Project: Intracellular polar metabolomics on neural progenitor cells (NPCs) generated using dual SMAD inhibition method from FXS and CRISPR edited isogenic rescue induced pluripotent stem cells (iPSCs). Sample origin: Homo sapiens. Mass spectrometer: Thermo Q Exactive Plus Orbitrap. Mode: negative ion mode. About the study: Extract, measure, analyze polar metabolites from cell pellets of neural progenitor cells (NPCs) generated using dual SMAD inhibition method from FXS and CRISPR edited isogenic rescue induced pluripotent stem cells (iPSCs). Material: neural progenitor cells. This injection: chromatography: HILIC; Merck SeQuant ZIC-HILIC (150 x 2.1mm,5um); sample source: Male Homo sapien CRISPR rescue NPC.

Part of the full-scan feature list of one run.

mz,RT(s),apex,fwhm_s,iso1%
116.006,493,2.5e5,16,-
481.165,493,1.9e5,14,-
201.019,493,1.5e5,13,-
475.147,493,1.2e5,13,-
300.040,493,1.1e5,11,-
254.015,493,8.6e4,22,-
253.084,493,7.5e4,28,-
320.062,493,7.2e4,14,-
144.001,494,1.8e5,16,-
292.059,494,1.4e5,13,-
356.976,494,1.0e5,10,-
830.153,494,9.4e4,10,-
456.984,494,7.7e4,17,-
365.036,494,7.3e4,10,-
236.005,494,6.7e4,4,-
253.002,495,5.9e5,13,-
330.980,495,1.9e5,16,-
125.034,496,4.3e5,21,-
234.991,496,3.8e5,13,5
189.003,496,2.7e5,14,-
97.039,496,2.0e5,17,-
126.002,496,1.6e5,16,-
359.043,496,1.3e5,6,-
356.150,496,9.6e4,18,-
145.118,496,9.1e4,6,-
343.076,496,9.9e4,11,11
351.057,497,2.3e5,9,6
175.009,497,1.6e5,7,-
223.072,497,1.5e5,20,-
175.002,497,1.4e5,13,-
175.099,497,1.3e5,9,-
126.018,497,1.1e5,36,-
242.991,497,1.0e5,4,-
100.984,497,9.4e4,7,-
78.973,497,8.6e4,31,-
302.052,497,8.4e4,13,-
205.061,499,2.1e5,10,-
238.072,499,8.8e4,19,-
125.899,499,8.4e4,9,-
102.026,499,8.3e4,6,-
135.019,499,7.0e4,9,-
290.088,499,6.6e4,18,-
93.033,500,5.8e5,98,-
71.012,500,5.5e5,17,-
115.039,500,3.4e5,66,-
94.991,500,1.5e5,6,-
122.043,500,9.6e4,17,-
132.019,500,8.2e4,9,-
517.141,500,2.0e5,10,22
134.035,501,6.7e5,9,-
148.051,501,6.7e5,9,-
113.034,501,6.7e5,11,-
136.050,501,5.9e5,10,-
175.061,501,4.7e5,9,-
108.019,501,4.5e5,6,-
114.018,501,4.1e5,14,-
175.033,501,3.6e5,7,-
124.050,501,3.1e5,7,-
110.035,501,3.1e5,7,-
172.062,501,3.1e5,10,-
177.077,501,2.5e5,7,-
138.066,501,2.5e5,6,-
299.097,501,2.2e5,11,-
146.035,501,2.1e5,9,-
173.082,501,2.0e5,9,-
196.054,501,1.8e5,14,-
190.073,501,1.8e5,11,-
214.073,501,1.8e5,10,-
108.055,501,1.7e5,6,-
120.019,501,1.6e5,6,-
201.078,501,1.5e5,6,-
152.046,501,1.4e5,6,-
150.030,501,1.4e5,7,-
211.073,501,1.4e5,10,-
135.055,501,1.4e5,18,-
135.066,501,1.3e5,7,-
166.061,501,1.2e5,9,-
148.062,501,1.2e5,19,-
139.050,501,1.0e5,20,-
203.056,501,1.0e5,16,-
165.077,501,1.0e5,6,-
213.078,501,9.3e4,6,-
251.105,501,8.8e4,6,-
147.055,501,7.0e4,11,-
450.129,502,1.6e5,13,18
118.040,503,6.6e5,10,-
90.008,503,5.6e5,11,-
130.040,503,5.4e5,9,-
171.067,503,5.4e5,9,-
133.051,503,5.1e5,6,-
147.067,503,3.4e5,7,-
162.066,503,3.1e5,7,-
150.066,503,3.1e5,11,-
189.077,503,2.8e5,10,-
198.078,503,2.7e5,10,-
160.051,503,2.5e5,7,-
119.024,503,2.4e5,9,-
144.056,503,2.2e5,10,-
133.040,503,2.2e5,9,-
210.078,503,2.0e5,10,-
116.024,503,2.0e5,7,-
132.048,503,2.0e5,14,-
146.071,503,1.8e5,11,-
224.056,503,1.7e5,18,-
183.067,503,1.6e5,9,-
174.066,503,1.4e5,6,-
191.056,503,1.4e5,13,-
103.002,503,1.3e5,21,-
185.082,503,1.3e5,17,-
164.046,503,1.3e5,7,-
205.072,503,1.2e5,6,-
164.082,503,1.2e5,9,-
199.062,503,1.1e5,6,-
241.083,503,1.1e5,24,-
212.094,503,1.1e5,6,-
163.049,503,9.7e4,11,-
152.034,503,9.0e4,11,-
242.067,503,8.7e4,20,-
257.115,503,7.7e4,6,-
162.077,503,7.7e4,6,-
201.040,503,7.4e4,7,-
130.022,503,7.3e4,7,-
155.045,503,7.2e4,11,-
117.054,503,7.1e4,23,-
181.050,503,7.1e4,7,-
509.161,503,8.1e4,10,21
99.044,504,5.3e5,13,-
231.062,504,2.6e5,10,5
404.105,504,1.7e5,10,-
470.152,504,1.2e5,15,24
533.136,504,1.2e5,11,-
363.091,504,9.5e4,11,-
382.989,504,9.4e4,10,-
189.053,504,6.9e4,7,-
271.095,504,6.8e4,13,-
170.045,506,4.0e5,17,-
144.066,506,3.8e5,19,-
305.012,506,1.9e5,11,7
110.974,506,1.6e5,21,-
74.992,506,1.3e5,28,-
471.105,506,1.2e5,11,16
530.173,506,1.1e5,10,29
328.925,506,7.3e4,14,-
461.043,506,6.6e4,9,-
412.032,506,1.4e5,13,11
174.954,507,6.5e5,11,-
155.946,507,4.4e5,11,-
209.934,507,1.6e5,10,-
293.891,507,1.5e5,9,-
132.867,507,1.1e5,14,-
212.056,507,1.0e5,20,-
157.013,507,7.9e4,10,-
312.899,507,7.5e4,9,-
233.924,507,3.0e5,9,-
251.071,507,2.5e5,11,16
288.909,507,1.9e5,9,-
102.055,509,6.8e5,10,-
292.892,509,6.3e5,9,-
210.931,509,5.2e5,10,-
310.902,509,4.5e5,9,-
234.921,509,2.1e5,8,-
116.927,509,1.8e5,13,-
138.055,509,1.3e5,23,-
100.984,509,1.1e5,16,-
194.939,509,1.1e5,7,-
220.028,509,9.3e4,13,-
364.889,509,9.0e4,7,17
670.175,509,8.5e4,10,33
248.080,509,8.2e4,16,-
287.912,509,7.0e4,10,-
286.912,509,4.7e5,9,-
311.901,509,1.1e5,7,-
294.888,509,8.3e4,9,-
411.090,509,6.8e4,13,-
325.184,510,4.1e5,20,-
130.050,510,3.4e5,6,-
182.045,510,3.2e5,11,-
194.905,510,2.7e5,16,-
193.035,510,2.6e5,13,-
156.943,510,2.5e5,11,-
254.067,510,1.5e5,18,11
370.869,510,1.4e5,7,22
135.011,510,1.2e5,9,-
236.056,510,1.1e5,19,-
484.880,510,1.5e5,12,27
446.152,510,7.5e4,9,-
235.072,510,6.6e4,19,-
311.169,511,4.9e5,16,17
170.996,511,4.7e5,21,-
178.017,511,4.0e5,11,-
261.073,511,3.3e5,9,15
278.001,511,3.0e5,6,-
156.066,511,2.6e5,11,-
122.975,511,2.2e5,13,-
297.153,511,1.9e5,16,25
265.148,511,1.8e5,16,-
339.200,511,1.8e5,14,25
295.094,511,1.4e5,7,-
204.051,511,1.3e5,13,-
166.017,511,1.2e5,11,-
